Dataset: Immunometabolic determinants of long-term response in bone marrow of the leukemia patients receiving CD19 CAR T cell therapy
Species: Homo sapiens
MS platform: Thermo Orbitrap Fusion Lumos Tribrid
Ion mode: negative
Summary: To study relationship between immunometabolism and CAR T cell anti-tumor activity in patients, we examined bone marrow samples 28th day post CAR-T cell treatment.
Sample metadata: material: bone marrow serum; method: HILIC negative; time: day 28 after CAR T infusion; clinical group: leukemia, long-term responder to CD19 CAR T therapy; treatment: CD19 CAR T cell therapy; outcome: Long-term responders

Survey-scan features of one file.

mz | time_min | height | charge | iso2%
283.080 | 0.37 | 5.6e5 | - | -
215.092 | 0.38 | 8.0e4 | - | -
103.040 | 0.40 | 1.9e5 | - | -
288.003 | 0.40 | 1.5e5 | - | -
327.191 | 0.40 | 9.3e4 | - | -
248.960 | 0.40 | 7.9e4 | - | -
185.082 | 0.40 | 7.5e4 | - | -
195.139 | 0.40 | 7.4e4 | - | -
120.020 | 0.40 | 7.2e4 | - | -
179.038 | 0.41 | 5.1e5 | - | -
165.019 | 0.41 | 1.3e5 | - | -
194.989 | 0.41 | 1.1e5 | - | -
94.995 | 0.41 | 8.1e4 | - | -
185.962 | 0.41 | 7.1e4 | - | -
160.911 | 0.42 | 1.1e5 | - | -
215.129 | 0.42 | 7.7e4 | - | -
298.247 | 0.42 | 7.1e4 | - | -
173.004 | 0.42 | 7.0e4 | - | -
113.994 | 0.44 | 1.7e5 | - | -
194.906 | 0.45 | 2.7e5 | - | -
157.087 | 0.45 | 1.5e5 | - | -
158.912 | 0.46 | 1.2e5 | - | -
221.155 | 0.47 | 1.0e6 | 1 | -
113.994 | 0.47 | 1.9e5 | - | -
288.013 | 0.47 | 1.6e5 | - | -
178.994 | 0.47 | 1.4e5 | - | -
271.228 | 0.47 | 1.4e5 | - | -
206.155 | 0.47 | 1.2e5 | - | -
310.174 | 0.48 | 1.3e5 | - | -
241.181 | 0.48 | 7.3e4 | - | -
289.999 | 0.49 | 2.9e5 | - | -
288.009 | 0.49 | 2.0e5 | - | -
229.145 | 0.49 | 1.0e5 | - | -
474.965 | 0.49 | 7.6e4 | - | -
269.212 | 0.49 | 2.9e5 | - | -
171.078 | 0.51 | 1.6e5 | - | -
114.020 | 0.51 | 1.1e5 | - | -
285.207 | 0.51 | 7.0e4 | - | -
171.028 | 0.52 | 8.1e4 | - | -
89.026 | 0.54 | 1.3e5 | - | -
295.182 | 0.54 | 9.2e4 | - | -
129.019 | 0.54 | 8.1e4 | - | -
311.178 | 0.54 | 7.9e4 | - | -
158.943 | 0.55 | 1.1e5 | - | -
113.989 | 0.56 | 3.0e5 | - | -
142.020 | 0.56 | 1.3e5 | - | -
90.028 | 0.56 | 1.2e5 | - | -
329.153 | 0.56 | 1.0e5 | - | -
122.033 | 0.57 | 9.6e4 | - | -
183.012 | 0.57 | 7.4e4 | - | -
113.994 | 0.58 | 1.7e5 | - | -
171.066 | 0.58 | 7.3e4 | - | -
239.129 | 0.59 | 1.3e5 | - | -
257.176 | 0.59 | 7.6e4 | - | -
112.015 | 0.60 | 4.1e5 | - | -
298.156 | 0.60 | 3.5e5 | - | -
277.183 | 0.60 | 2.1e5 | - | -
227.973 | 0.60 | 1.9e5 | - | -
407.188 | 0.60 | 9.2e4 | - | -
159.066 | 0.60 | 8.3e4 | - | -
288.019 | 0.60 | 7.0e4 | - | -
299.149 | 0.61 | 1.2e5 | - | -
155.071 | 0.61 | 7.8e4 | - | -
220.147 | 0.62 | 3.2e5 | - | -
265.075 | 0.62 | 1.7e5 | - | -
131.035 | 0.62 | 9.9e4 | - | -
116.072 | 0.63 | 9.2e4 | - | -
169.087 | 0.63 | 8.9e4 | - | -
117.056 | 0.64 | 1.1e5 | - | -
235.121 | 0.65 | 3.2e5 | - | -
243.160 | 0.65 | 1.4e5 | - | -
159.943 | 0.65 | 1.2e5 | - | -
104.010 | 0.66 | 8.5e4 | - | -
121.944 | 0.66 | 7.5e4 | - | -
255.197 | 0.67 | 9.9e4 | - | -
277.145 | 0.67 | 7.2e4 | - | -
114.934 | 0.70 | 4.5e5 | - | -
138.020 | 0.70 | 1.8e5 | - | -
186.114 | 0.70 | 1.2e5 | - | -
290.176 | 0.70 | 1.1e5 | - | -
313.175 | 0.70 | 1.0e5 | - | -
116.010 | 0.70 | 7.4e4 | - | -
242.176 | 0.71 | 1.0e6 | - | -
398.937 | 0.71 | 9.3e5 | - | -
237.109 | 0.71 | 1.7e5 | - | -
158.945 | 0.71 | 1.4e5 | - | -
114.949 | 0.71 | 1.4e5 | - | -
299.259 | 0.71 | 1.1e5 | - | -
160.943 | 0.71 | 1.0e5 | - | -
448.934 | 0.71 | 1.0e5 | - | -
311.185 | 0.71 | 9.1e4 | - | -
213.150 | 0.72 | 1.6e5 | - | -
166.015 | 0.72 | 1.5e5 | - | -
158.947 | 0.72 | 7.8e4 | - | -
411.094 | 0.72 | 7.5e4 | - | -
164.080 | 0.72 | 7.0e4 | - | -
246.950 | 0.73 | 7.8e5 | - | -
113.994 | 0.73 | 1.7e5 | - | -
160.935 | 0.73 | 1.1e5 | - | -
214.145 | 0.73 | 1.1e5 | - | -
313.239 | 0.73 | 8.9e4 | - | -
253.083 | 0.74 | 5.6e5 | - | -
103.004 | 0.74 | 2.4e5 | - | -
243.180 | 0.74 | 1.5e5 | - | -
143.071 | 0.74 | 1.3e5 | - | -
118.933 | 0.74 | 8.4e4 | - | -
212.002 | 0.75 | 9.9e5 | 1 | -
299.023 | 0.75 | 5.9e5 | - | -
201.957 | 0.75 | 3.2e5 | - | -
285.044 | 0.75 | 1.9e5 | - | -
98.949 | 0.75 | 1.8e5 | - | -
315.018 | 0.75 | 1.3e5 | - | -
339.018 | 0.75 | 1.2e5 | - | -
95.952 | 0.75 | 1.2e5 | - | -
122.976 | 0.75 | 1.1e5 | - | -
319.231 | 0.75 | 8.1e4 | - | -
271.028 | 0.76 | 1.1e6 | 1 | -
285.007 | 0.76 | 1.1e6 | 1 | 12
285.077 | 0.76 | 5.2e5 | - | -
275.023 | 0.76 | 4.5e5 | - | -
231.033 | 0.76 | 4.3e5 | - | -
305.034 | 0.76 | 3.5e5 | - | -
481.300 | 0.76 | 3.3e5 | - | -
246.016 | 0.76 | 2.6e5 | - | -
224.935 | 0.76 | 2.4e5 | - | -
222.992 | 0.76 | 2.4e5 | - | -
323.023 | 0.76 | 2.3e5 | - | -
313.039 | 0.76 | 2.3e5 | - | -
165.056 | 0.76 | 2.1e5 | - | -
291.200 | 0.76 | 1.9e5 | - | -
363.018 | 0.76 | 1.2e5 | - | -
247.008 | 0.76 | 1.2e5 | - | -
227.165 | 0.76 | 9.8e4 | - | -
127.040 | 0.76 | 8.2e4 | - | -
341.179 | 0.76 | 8.0e4 | - | -
489.278 | 0.77 | 7.7e5 | 1 | -
258.992 | 0.77 | 7.6e5 | - | -
208.976 | 0.77 | 6.0e5 | - | -
254.997 | 0.77 | 5.5e5 | - | -
222.974 | 0.77 | 3.9e5 | - | -
239.067 | 0.77 | 3.8e5 | - | -
287.023 | 0.77 | 3.4e5 | 1 | -
119.035 | 0.77 | 3.2e5 | - | -
295.028 | 0.77 | 3.0e5 | - | -
115.040 | 0.77 | 2.3e5 | - | -
228.160 | 0.77 | 2.3e5 | - | -
283.110 | 0.77 | 2.1e5 | - | -
193.051 | 0.77 | 1.7e5 | - | -
189.056 | 0.77 | 1.7e5 | - | -
301.039 | 0.77 | 1.5e5 | - | -
260.989 | 0.77 | 1.2e5 | - | -
280.952 | 0.77 | 1.1e5 | - | -
279.017 | 0.77 | 1.0e5 | - | -
313.002 | 0.77 | 8.3e4 | - | -
233.012 | 0.78 | 1.0e6 | 1 | -
273.044 | 0.78 | 7.4e5 | 1 | -
137.061 | 0.78 | 5.6e5 | - | -
211.025 | 0.78 | 3.7e5 | - | -
355.049 | 0.78 | 2.9e5 | - | -
177.056 | 0.78 | 1.6e5 | - | -
244.028 | 0.78 | 1.3e5 | - | -
123.009 | 0.78 | 1.2e5 | - | -
311.059 | 0.78 | 1.2e5 | - | -
210.947 | 0.78 | 1.2e5 | - | -
238.018 | 0.78 | 1.1e5 | - | -
291.000 | 0.78 | 1.0e5 | - | -
223.134 | 0.78 | 7.7e4 | - | -
132.923 | 0.78 | 7.7e4 | - | -
149.061 | 0.78 | 7.6e4 | - | -
261.007 | 0.79 | 7.4e5 | 1 | 30
135.045 | 0.79 | 6.1e5 | - | -
255.033 | 0.79 | 5.4e5 | - | -
230.013 | 0.79 | 4.2e5 | - | -
410.164 | 0.79 | 4.1e5 | - | -
301.002 | 0.79 | 3.5e5 | - | -
347.023 | 0.79 | 2.9e5 | - | -
234.974 | 0.79 | 2.7e5 | - | -
278.997 | 0.79 | 2.3e5 | - | -
418.974 | 0.79 | 2.3e5 | - | -
247.028 | 0.79 | 1.8e5 | - | -
311.023 | 0.79 | 1.3e5 | - | -
199.134 | 0.79 | 1.3e5 | - | -
124.016 | 0.79 | 1.2e5 | - | -
98.956 | 0.79 | 1.0e5 | - | -
293.013 | 0.79 | 9.4e4 | - | -
309.008 | 0.79 | 8.4e4 | - | -
212.911 | 0.79 | 8.3e4 | - | -
131.071 | 0.79 | 7.6e4 | - | -
369.997 | 0.79 | 7.2e4 | - | -
229.054 | 0.80 | 9.9e5 | - | -
368.977 | 0.80 | 8.9e5 | - | -
297.044 | 0.80 | 7.0e5 | 1 | -
246.992 | 0.80 | 6.7e5 | - | -
359.117 | 0.80 | 6.6e5 | - | -
125.024 | 0.80 | 6.4e5 | - | -
123.045 | 0.80 | 5.6e5 | - | -
412.967 | 0.80 | 5.4e5 | - | -
307.028 | 0.80 | 4.9e5 | - | -
435.958 | 0.80 | 3.9e5 | - | -
278.916 | 0.80 | 3.6e5 | - | -
